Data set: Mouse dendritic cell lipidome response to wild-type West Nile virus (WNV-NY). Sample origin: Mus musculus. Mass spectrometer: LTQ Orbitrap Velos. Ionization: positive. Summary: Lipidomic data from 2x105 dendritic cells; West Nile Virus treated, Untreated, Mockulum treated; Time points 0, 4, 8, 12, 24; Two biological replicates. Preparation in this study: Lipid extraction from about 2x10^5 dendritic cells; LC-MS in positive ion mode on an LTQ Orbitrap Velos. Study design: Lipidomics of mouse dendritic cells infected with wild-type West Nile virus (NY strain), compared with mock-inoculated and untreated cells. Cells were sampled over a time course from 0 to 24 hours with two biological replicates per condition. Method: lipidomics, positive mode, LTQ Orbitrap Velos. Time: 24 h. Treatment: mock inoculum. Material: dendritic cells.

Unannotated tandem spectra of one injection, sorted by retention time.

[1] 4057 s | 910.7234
Mid, 10-30%	297.2948 451.4885 493.4519 629.5549 657.2665 721.6967 805.5068 823.5375 847.4921 850.6593 851.8284 863.4917 893.9292
Top, above 70% of base peak	892.8942

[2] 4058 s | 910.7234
Mid, 10-30%	334.1050 437.4977 521.6804 637.6455 651.6406 658.4639 763.7853 850.7048 852.7914 854.7012 875.3062
High, 30-70%	847.7273 894.1478
Top, above 70% of base peak	892.8695

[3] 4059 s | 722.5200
Low, below 10%	479.6578 480.4140 650.5027 666.5685
Mid, 10-30%	185.0421 186.0843 398.4167 452.4237 607.3754
High, 30-70%	397.2652 705.6614
Top, above 70% of base peak	183.9928 663.4548 704.7040

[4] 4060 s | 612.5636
Mid, 10-30%	149.0464 221.0876 239.0967 264.2710 285.0130 287.0090 299.0640 301.0605 499.2458
High, 30-70%	355.0739 356.0740 556.3104
Top, above 70% of base peak	357.0714 500.2477

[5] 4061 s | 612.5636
Low, below 10%	264.3245 423.4691 500.3503
Mid, 10-30%	355.0619 356.0567 358.0143 555.2850 594.7318
High, 30-70%	339.2585 357.0730
Top, above 70% of base peak	313.2207 556.3390 577.5352 595.5870

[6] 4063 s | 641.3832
Mid, 10-30%	194.9495 269.3241 284.1866 466.4963 480.4448 494.4839 522.4894 578.6309 583.5370 596.7231
High, 30-70%	283.2491 622.6173
Top, above 70% of base peak	623.6274 624.5941

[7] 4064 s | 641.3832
Mid, 10-30%	255.2233 269.3007 284.3105 311.3526 466.4888 494.5602 522.5421 583.5680 585.0610
High, 30-70%	195.0437 283.3090 622.6323
Top, above 70% of base peak	623.6398 624.6044

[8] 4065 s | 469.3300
Low, below 10%	213.1746 343.2007 379.4158 409.3853
Mid, 10-30%	397.4456 413.1142 452.4859
High, 30-70%	329.3102
Top, above 70% of base peak	451.4711

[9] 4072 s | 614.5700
Low, below 10%	133.0870 167.0132
Mid, 10-30%	97.8734 264.2731 265.2759 281.2501 282.1837 289.8316 341.2696 355.2873 357.0705 359.0713
Top, above 70% of base peak	309.2820 614.5649

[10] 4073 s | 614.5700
Low, below 10%	309.3443 327.2288 339.2911 355.2717 357.1262 537.4960
Mid, 10-30%	313.3224 314.2697 315.2492 340.2634 341.3058 596.5169
High, 30-70%	579.5678
Top, above 70% of base peak	597.5330

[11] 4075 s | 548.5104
Low, below 10%	247.2938 283.0393 419.4681 436.4631 476.5607 532.1065
Mid, 10-30%	265.2769 309.3291 310.3399 531.5032
High, 30-70%	284.3252 530.5669
Top, above 70% of base peak	282.2798 475.4281

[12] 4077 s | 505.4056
Low, below 10%	109.0787 149.1884 240.3054 253.2804 391.3924 449.3173 469.5093 474.4177 477.5426
Mid, 10-30%	235.2296 455.5011 486.5622 488.3403
Top, above 70% of base peak	487.5457

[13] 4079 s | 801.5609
Low, below 10%	185.0612 203.1644 560.2660 660.7544 672.5278 728.5073 765.7749 782.7156
Mid, 10-30%	184.0361 783.8052 784.5172
Top, above 70% of base peak	219.1049

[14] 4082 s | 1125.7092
Mid, 10-30%	636.6670 637.4640 700.7832 994.1697 1063.0737 1067.6523 1107.2809 1109.0792
High, 30-70%	899.5518 955.5153 1068.8175 1069.7499 1108.0126
Top, above 70% of base peak	1011.6531

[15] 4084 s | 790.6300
Low, below 10%	186.0327 491.5393 493.5150 519.4732 547.6311 605.5817 649.5635 663.5231 734.4707 772.8025 773.7441
Mid, 10-30%	185.0252
Top, above 70% of base peak	184.0221

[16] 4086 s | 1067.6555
Low, below 10%	787.3409
Mid, 10-30%	843.4032 1011.5920
High, 30-70%	899.4666
Top, above 70% of base peak	955.5297

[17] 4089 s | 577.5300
Mid, 10-30%	247.2147 284.3065 293.3024 309.3152 321.2844 341.3080 503.5403 505.5595 560.5765
High, 30-70%	239.1963 294.2831 313.2898 559.5568
Top, above 70% of base peak	265.2458

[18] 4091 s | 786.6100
Low, below 10%	184.9904 726.5369 767.7518 768.7162 769.6713
High, 30-70%	731.2899
Top, above 70% of base peak	184.0023

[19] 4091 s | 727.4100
Low, below 10%	334.3817 340.9992 552.4882 673.4792
Mid, 10-30%	342.0472 453.3596 454.4775 708.7401
High, 30-70%	333.2947 352.3563 353.3878 709.7316
Top, above 70% of base peak	351.4069 710.4078

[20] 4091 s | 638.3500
Low, below 10%	141.0269 310.3141 337.0262 558.0932 580.1061 581.2474 614.5289
Mid, 10-30%	393.0914 394.0939 525.1860
High, 30-70%	283.2663 311.2974 526.1888
Top, above 70% of base peak	582.2530

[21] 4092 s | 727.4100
Low, below 10%	334.4097 335.4095 340.0557 341.1484 533.6746 681.7461
Mid, 10-30%	342.0601 453.4537 454.4410 552.7001 709.8246
High, 30-70%	708.9016
Top, above 70% of base peak	351.3821 710.4764

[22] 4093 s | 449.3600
Low, below 10%	389.4128 432.3499
Mid, 10-30%	143.1234 307.2758 413.4466
High, 30-70%	85.0523 142.0995 289.1114 308.1891 309.2029
Top, above 70% of base peak	141.0965 290.1386 291.1465 431.4166

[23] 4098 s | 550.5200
Low, below 10%	270.2321 283.2942 313.2721 421.4337 450.7413 514.6112
Mid, 10-30%	284.3057 460.4633 476.4178 496.6030
High, 30-70%	532.4816 533.5068
Top, above 70% of base peak	477.4573 478.4890

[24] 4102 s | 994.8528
Low, below 10%	377.3174 539.3750 686.4828 789.7201 914.0641 934.8888
Mid, 10-30%	721.7417 743.2040 819.8228 918.1954 959.8364 976.9226 977.9656
Top, above 70% of base peak	994.8413

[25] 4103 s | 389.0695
Low, below 10%	119.1118 137.0841 153.0762 177.1532 279.2065 303.3112 319.3548 329.3114 333.0374 344.3514 353.3244 361.4123
Mid, 10-30%	372.2653
Top, above 70% of base peak	371.1056

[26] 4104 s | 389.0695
Low, below 10%	97.0583 138.9641 195.1145 263.2720 269.1926 291.2770 315.2802 329.3501 333.1674 344.3209 353.3922 370.4326
High, 30-70%	372.2970
Top, above 70% of base peak	371.2922

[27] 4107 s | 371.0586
Low, below 10%	129.0535 160.9739 237.1216 259.1943 268.9040 286.9480 299.3598 310.9861
Mid, 10-30%	195.0185 294.9630 353.0580 355.0981
Top, above 70% of base peak	329.0118

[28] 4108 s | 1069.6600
Low, below 10%	788.3422 789.3445 843.4017 899.4630 958.5299 1012.5974 1069.6736
Mid, 10-30%	844.4068 900.4678
High, 30-70%	845.4099 901.4727 956.5323 1013.5978
Top, above 70% of base peak	957.5364

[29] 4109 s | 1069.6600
Low, below 10%	956.6278 1011.7390 1014.6500
Mid, 10-30%	957.6025
High, 30-70%	1012.8901
Top, above 70% of base peak	1013.6798

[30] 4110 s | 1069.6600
Low, below 10%	956.6366 1011.8749 1014.6744
Mid, 10-30%	957.6021
High, 30-70%	1012.9225
Top, above 70% of base peak	1013.6685

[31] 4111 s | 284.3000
Low, below 10%	164.2071 186.2037 214.2669 226.2045 227.2407 228.2506 230.2299 247.2324 256.2292
Mid, 10-30%	158.1767 248.1997
High, 30-70%	249.3034 266.2566
Top, above 70% of base peak	267.2541

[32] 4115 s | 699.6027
Low, below 10%	269.2375 385.3857 447.3001 682.5189
Mid, 10-30%	375.2765
High, 30-70%	357.2613 681.5800
Top, above 70% of base peak	429.2926

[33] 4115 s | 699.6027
Low, below 10%	269.3087 357.8885 385.3007 681.0120
Mid, 10-30%	375.3186
High, 30-70%	357.2339 681.6625
Top, above 70% of base peak	429.3184

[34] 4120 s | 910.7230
Mid, 10-30%	489.0033 507.7686 563.7248 593.5015 608.7003 650.5345 671.2207 701.3588 847.7524 850.8730 875.6904 881.7432
High, 30-70%	893.7173
Top, above 70% of base peak	892.8962

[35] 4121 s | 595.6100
Low, below 10%	577.6015
Mid, 10-30%	309.3299
High, 30-70%	310.3109 310.3357 312.3202 327.3405 329.3471 595.6119
Top, above 70% of base peak	311.3161 328.3437

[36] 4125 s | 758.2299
Mid, 10-30%	167.0574 184.0754 221.0869 239.0976 341.0218 344.9803 429.0936
High, 30-70%	149.0466 225.0456 281.0545 355.0740 415.0417
Top, above 70% of base peak	299.0654 359.0324

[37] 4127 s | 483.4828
Mid, 10-30%	130.8672
High, 30-70%	179.8338 256.9382 309.9941 315.8660 343.1887 363.8552 435.8152 464.4601
Top, above 70% of base peak	97.1019 329.1752

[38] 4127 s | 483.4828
Low, below 10%	227.1890 447.4154
Mid, 10-30%	411.4131 466.4025
Top, above 70% of base peak	465.4651

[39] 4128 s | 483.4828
Mid, 10-30%	411.4319 466.3826
Top, above 70% of base peak	465.4602

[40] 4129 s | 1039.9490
Low, below 10%	713.8694 787.7338 836.7390 847.8762 952.0236 996.3644 1021.0828
Mid, 10-30%	979.8424 985.8534 1009.5287 1023.1910
High, 30-70%	1022.1628
Top, above 70% of base peak	986.8986 1004.7646

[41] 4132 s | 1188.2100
Mid, 10-30%	309.1998 573.4403 852.4834 981.1918 1075.3805 1093.9170 1119.9041 1143.8694 1158.2708
High, 30-70%	593.8738 1171.1213
Top, above 70% of base peak	594.7965 595.6422 1170.2374

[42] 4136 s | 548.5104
Low, below 10%	251.2157 265.2137 280.2780 281.2667 285.2884 310.3556 492.5681 498.6633 520.5259
Mid, 10-30%	531.5475
High, 30-70%	284.2587
Top, above 70% of base peak	282.2433 475.4062 530.5692

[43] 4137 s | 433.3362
Mid, 10-30%	99.0786 149.0260 322.9607 377.0684 416.3687
High, 30-70%	85.0837 127.0494 141.1113 293.1277 307.1107 320.8903
Top, above 70% of base peak	275.0873 289.1055 415.4123

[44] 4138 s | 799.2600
Low, below 10%	185.0330 385.1724 487.3310 525.7001 547.5225 736.7758 763.8049 764.7284 765.6125 766.6290 782.6212
Mid, 10-30%	780.9442 781.8813
Top, above 70% of base peak	184.0030

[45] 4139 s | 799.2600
Low, below 10%	184.9948 385.3599 487.2906 525.5494 547.2527 657.6263 735.6561 763.6522 764.6038 765.7036 782.7816
Mid, 10-30%	780.9600
High, 30-70%	781.7291
Top, above 70% of base peak	183.9786

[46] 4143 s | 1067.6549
Low, below 10%	787.3399 823.4332 1011.5924
Mid, 10-30%	843.4032
High, 30-70%	899.4663
Top, above 70% of base peak	955.5297

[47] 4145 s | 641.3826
Low, below 10%	269.2154 284.2454 479.5482
Mid, 10-30%	389.3654 452.4883 508.6655 529.2598 583.4688 585.4948
High, 30-70%	195.0191 283.1285 624.6287
Top, above 70% of base peak	622.6533 623.5961

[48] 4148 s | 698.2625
Low, below 10%	207.0338
Mid, 10-30%	281.0539 313.1190 355.0739 369.1255
High, 30-70%	167.0573 295.1063 299.0652 311.2975 312.3015
Top, above 70% of base peak	149.0466 221.0867 225.0454 239.0975

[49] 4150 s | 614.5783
Low, below 10%	355.1056 453.4999 554.5347 557.5516 598.5630
Mid, 10-30%	357.1508 358.1206
High, 30-70%	264.2197 313.2191 341.2664 596.4888
Top, above 70% of base peak	579.5430 597.4618 614.5695

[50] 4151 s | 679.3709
Low, below 10%	311.2217 408.4468 549.5105 601.5210 623.4818 637.8038 642.9496 651.7001
Mid, 10-30%	184.0587 607.6431 621.5992 660.6974 662.5803
Top, above 70% of base peak	661.6010

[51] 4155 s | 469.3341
Low, below 10%	171.0324 213.1797 235.2221 253.2851 283.2462 409.2240 427.3936
Mid, 10-30%	397.4602 413.1961 450.8186
High, 30-70%	452.4476
Top, above 70% of base peak	329.1639

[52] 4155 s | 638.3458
Low, below 10%	337.0273 393.0903 394.0921 470.1253 525.1844
Mid, 10-30%	283.2661 311.2970 526.1891 581.2462
Top, above 70% of base peak	582.2519

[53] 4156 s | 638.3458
Low, below 10%	283.2556 339.3086 354.3868 526.2672 580.7072 583.3413 593.6984 603.5863 619.7035
Mid, 10-30%	581.4004 620.7354 621.4653
Top, above 70% of base peak	582.3146

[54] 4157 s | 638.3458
Low, below 10%	283.3156 311.3266 339.4073 525.2983 526.3087 565.6534 583.2187 593.7628 603.7158 619.7129
Mid, 10-30%	581.3538 620.6275 621.4258
Top, above 70% of base peak	582.3207

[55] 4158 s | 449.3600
Mid, 10-30%	86.0991 100.0757 143.1375 235.2134 430.4841
High, 30-70%	85.1156 142.1199 289.1965 308.2419 309.2083 431.4338
Top, above 70% of base peak	141.1031 290.1893 291.1620

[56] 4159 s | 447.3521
Low, below 10%	148.9701
Mid, 10-30%	85.0987 99.0963
High, 30-70%	307.2019
Top, above 70% of base peak	141.0997 289.1264

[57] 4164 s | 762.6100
Low, below 10%	184.9741 186.0655 368.0473 506.1886 507.3029 519.5095 566.2948 621.1619 690.7609 727.6648 743.8060 744.6677 745.5786
Top, above 70% of base peak	184.0224

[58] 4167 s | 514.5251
High, 30-70%	94.8625 100.0196 144.8880 300.3169 496.6744
Top, above 70% of base peak	102.0258 496.4976

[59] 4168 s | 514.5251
Low, below 10%	149.0901 217.2292 363.4498 375.3295 388.4084 409.4687 416.5001 418.4682 427.3627 470.3264
Mid, 10-30%	405.4729 455.3374
Top, above 70% of base peak	496.4878 497.4606

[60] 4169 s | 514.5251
Low, below 10%	245.2496 405.8015 432.2505 437.3444 454.4230 459.5301 465.4825 472.2741 478.5229 479.5641 498.4366
High, 30-70%	496.4956 497.4388
Top, above 70% of base peak	514.5328

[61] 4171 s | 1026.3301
Low, below 10%	237.0157 473.0414 681.3798 755.2827 771.5804 820.4891 893.8344 913.8253 975.6257 995.8413 996.7106 1007.8099
Mid, 10-30%	1008.8878
Top, above 70% of base peak	977.2064

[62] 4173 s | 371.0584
Low, below 10%	147.0787 259.1690 268.9409 294.9835 310.9677 312.9803
Mid, 10-30%	195.0042 353.0397 355.0985
Top, above 70% of base peak	329.0064

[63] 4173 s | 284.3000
Low, below 10%	111.1477 125.1335 150.1458 178.1367 185.2192 210.2172 223.1344 224.2720 247.2868
Mid, 10-30%	248.2259 256.2680
High, 30-70%	249.2735 266.2402
Top, above 70% of base peak	267.2669

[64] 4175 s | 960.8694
Low, below 10%	309.2799 479.6712 494.2802 616.5358 689.7955 900.7878 924.7933
Mid, 10-30%	942.9376
High, 30-70%	925.7913
Top, above 70% of base peak	943.9067

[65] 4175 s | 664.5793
Low, below 10%	211.0476 377.2576
Mid, 10-30%	140.9685 142.9843 439.2066 552.3383 647.5539
High, 30-70%	156.9637 158.9794 395.2690 440.2112 495.2726
Top, above 70% of base peak	174.9745 496.2752

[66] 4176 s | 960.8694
Low, below 10%	493.6009 698.5569 732.8419 806.9583 900.6495 919.2714 933.1095 937.4410 944.5601
Mid, 10-30%	309.2661 925.3195 942.7902
High, 30-70%	925.9817
Top, above 70% of base peak	943.8530

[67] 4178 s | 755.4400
Low, below 10%	340.0321 453.4683 496.5590 639.4103 719.8605
Mid, 10-30%	341.9937 361.4169 380.4532 454.5150 482.4012 510.5531
High, 30-70%	381.4263 737.0486
Top, above 70% of base peak	738.1222

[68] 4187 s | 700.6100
Low, below 10%	269.2786 270.2974 375.2397 386.3432 436.6714 447.4668 640.6500
Mid, 10-30%	376.3880 683.6830
High, 30-70%	357.2549 358.3025 429.3411
Top, above 70% of base peak	430.3287 682.6701

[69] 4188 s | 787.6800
Low, below 10%	184.9265 732.3953 768.8414 770.5116
Mid, 10-30%	194.9507 593.6882 731.3119 769.7148 787.6825
Top, above 70% of base peak	183.9718

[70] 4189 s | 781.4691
Mid, 10-30%	340.0096 508.4766 522.5610 536.5675 538.6487 725.5490
High, 30-70%	389.3614 509.5449 510.5151 746.7377 762.7749 764.7198
Top, above 70% of base peak	407.4365 763.8126

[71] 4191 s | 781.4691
Mid, 10-30%	340.0876 508.5292 521.6179 522.5909 535.6221 536.5974
High, 30-70%	389.4495 509.5348 510.6530 746.7139 762.8965 763.7782 764.5735
Top, above 70% of base peak	407.4604

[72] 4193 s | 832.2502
Low, below 10%	429.0934
Mid, 10-30%	167.0573 225.0454 239.0975 281.0542 285.0129 341.0217 344.9802 359.0322 415.0414
High, 30-70%	149.0466 221.0867 299.0651
Top, above 70% of base peak	355.0737

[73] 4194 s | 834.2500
Mid, 10-30%	281.0542 300.0654 301.0624 359.0323
High, 30-70%	149.0466 184.0755 221.0867 225.0453 239.0976 285.0127 299.0651 356.0744
Top, above 70% of base peak	355.0737 357.0714

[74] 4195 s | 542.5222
Low, below 10%	98.9772 101.0608 151.8613 164.9628 170.1009 174.0332 222.1219 271.0522 374.8587
Mid, 10-30%	115.0768 243.0208 524.5351
Top, above 70% of base peak	542.5278

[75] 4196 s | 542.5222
Low, below 10%	129.1030 255.1734 466.2076 493.4995 506.7966 514.4476
Mid, 10-30%	423.5203 437.4948 495.3707 507.5081
High, 30-70%	524.5108 525.4424
Top, above 70% of base peak	451.4743 465.5222

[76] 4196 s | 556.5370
Low, below 10%	152.1662 157.0266 187.9989 383.1140 476.3311 492.3894
Mid, 10-30%	133.0873 500.2484
Top, above 70% of base peak	556.5441

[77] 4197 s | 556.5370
Low, below 10%	311.3287 395.3568 496.4211 499.4890 548.3511
Mid, 10-30%	227.2237 283.3434 367.4242 381.3413 448.4503 500.2958 520.6669
High, 30-70%	538.4825
Top, above 70% of base peak	539.5129

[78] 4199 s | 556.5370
Low, below 10%	339.2512 415.3634 429.5276
Mid, 10-30%	227.2462 283.3449 353.3990 367.4045 381.4417 395.4759 448.6524 520.5466
High, 30-70%	500.2954 538.4307
Top, above 70% of base peak	539.4712

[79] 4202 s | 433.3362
Low, below 10%	211.0809 321.9241
Mid, 10-30%	149.0151 319.0008 377.2439 416.2807
High, 30-70%	127.0869 293.2399 307.2126 320.9496 322.9531 415.4125
Top, above 70% of base peak	275.1178 289.2488

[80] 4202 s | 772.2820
Low, below 10%	207.0344 285.0128 313.1171
Mid, 10-30%	167.0573 281.0541 355.0735 369.1256
High, 30-70%	149.0464 295.1062 299.0650
Top, above 70% of base peak	184.0753 221.0866 225.0452 239.0973

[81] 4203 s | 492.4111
Mid, 10-30%	140.0106 245.8729 277.3470
High, 30-70%	111.1184 282.2816 341.0626 359.7944 412.3725 466.3437
Top, above 70% of base peak	228.2357

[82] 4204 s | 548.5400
Low, below 10%	97.1024 109.1024 111.1183 121.1024 135.1183 149.1339 184.1720 247.2447 264.2716 530.5345
Mid, 10-30%	265.2556
High, 30-70%	282.2823
Top, above 70% of base peak	284.2979

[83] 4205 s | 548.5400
Low, below 10%	247.1813 282.9724 284.8633 475.3306 531.5149
Mid, 10-30%	265.2064
High, 30-70%	530.5129
Top, above 70% of base peak	282.2225 284.2367

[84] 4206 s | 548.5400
Low, below 10%	247.2432 265.2643 282.9026 475.4513 531.4293
High, 30-70%	530.5857
Top, above 70% of base peak	282.2934 284.2752

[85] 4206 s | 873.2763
Mid, 10-30%	105.1122 120.8612 179.9026 373.6555 580.3729 644.0600 735.2565 801.5439 809.2105
High, 30-70%	310.2859 591.0049
Top, above 70% of base peak	184.0757 309.2813

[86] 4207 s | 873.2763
Mid, 10-30%	309.3500 574.7557 591.2537 593.2659 599.7740 600.6721 601.7363 784.8793 809.9406 813.8350
High, 30-70%	575.6403 856.9240
Top, above 70% of base peak	854.9243 855.9658

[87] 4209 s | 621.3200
Low, below 10%	433.1588 453.1277 565.2548
Mid, 10-30%	271.2088 279.1176 309.3300 310.3141 327.3407 335.1808 337.3615 338.3457 355.3724 509.1911
Top, above 70% of base peak	621.3171

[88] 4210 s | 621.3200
Low, below 10%	241.1446 279.0471 310.2848 338.3320
Mid, 10-30%	271.1885 327.3132 335.1369 355.3519 433.1502 603.6339
High, 30-70%	309.3209 337.3395 509.1922
Top, above 70% of base peak	565.2593

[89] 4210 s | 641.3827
Low, below 10%	340.1480 412.4757
Mid, 10-30%	267.3233 283.3181 379.3244 452.4591 480.5752 529.5242 583.6293 585.5214
High, 30-70%	622.7279 624.5395
Top, above 70% of base peak	195.0917 623.6339

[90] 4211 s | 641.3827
Low, below 10%	255.2209 311.3560 529.4763 605.1364
Mid, 10-30%	283.2773 379.3470 389.3952 452.4970 583.6007 585.4363 622.7617 624.5249
Top, above 70% of base peak	194.9543 623.6995

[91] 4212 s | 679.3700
Low, below 10%	310.2992 394.4753 423.3614 567.5670 643.6862
Mid, 10-30%	213.0628 367.3576 507.6536 607.5862 621.5799 623.4449
High, 30-70%	662.6198
Top, above 70% of base peak	660.7052 661.5715
